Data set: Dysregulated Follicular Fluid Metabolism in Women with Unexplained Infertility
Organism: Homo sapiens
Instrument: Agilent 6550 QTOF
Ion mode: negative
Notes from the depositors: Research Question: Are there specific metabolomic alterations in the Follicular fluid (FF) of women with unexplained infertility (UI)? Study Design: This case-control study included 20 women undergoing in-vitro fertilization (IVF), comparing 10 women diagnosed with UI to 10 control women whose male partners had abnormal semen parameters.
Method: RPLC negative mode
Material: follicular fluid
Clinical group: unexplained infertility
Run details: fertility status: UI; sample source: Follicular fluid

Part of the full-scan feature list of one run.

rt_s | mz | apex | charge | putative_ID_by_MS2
405 | 421.148 | 5.1e4 | 1 |
407 | 449.165 | 2.1e4 | 1 |
407 | 600.380 | 1.1e4 | 1 |
417 | 369.168 | 3.0e5 | 1 |
417 | 427.124 | 1.6e4 | 1 |
422 | 511.282 | 9.3e3 | - |
425 | 509.267 | 8.6e3 | 1 |
431 | 415.208 | 1.3e4 | 1 |
437 | 413.193 | 2.0e4 | 1 |
437 | 487.293 | 1.8e4 | 1 |
441 | 643.234 | 2.0e5 | 1 |
441 | 485.293 | 5.9e4 | - |
441 | 607.257 | 2.9e4 | 1 |
441 | 653.262 | 2.3e4 | 1 | C36H40F3N2O4S-
449 | 427.209 | 1.6e4 | 1 |
449 | 496.296 | 7.0e3 | - |
449 | 469.291 | 6.4e3 | 1 |
452 | 486.286 | 1.4e4 | - |
452 | 337.232 | 8.8e3 | 1 |
456 | 448.300 | 6.8e4 | 1 |
459 | 483.281 | 1.4e5 | 1 |
459 | 415.278 | 1.8e4 | 1 |
459 | 493.307 | 1.2e4 | 1 |
466 | 160.838 | 4.3e4 | - |
466 | 481.266 | 2.4e4 | 1 |
474 | 395.183 | 1.2e5 | 1 |
474 | 397.198 | 1.0e5 | 1 |
474 | 399.214 | 7.4e4 | 1 |
474 | 498.279 | 8.3e3 | 1 |
479 | 443.273 | 3.2e4 | 1 |
483 | 449.247 | 1.9e4 | - |
483 | 284.217 | 1.1e4 | - |
483 | 427.255 | 8.7e3 | 1 |
487 | 502.265 | 3.1e5 | 1 |
487 | 452.272 | 2.8e5 | 1 |
487 | 293.206 | 3.5e4 | 1 |
487 | 391.278 | 1.9e4 | 1 |
487 | 450.253 | 1.6e4 | 1 |
487 | 560.221 | 1.2e4 | 1 |
487 | 227.197 | 8.5e3 | - |
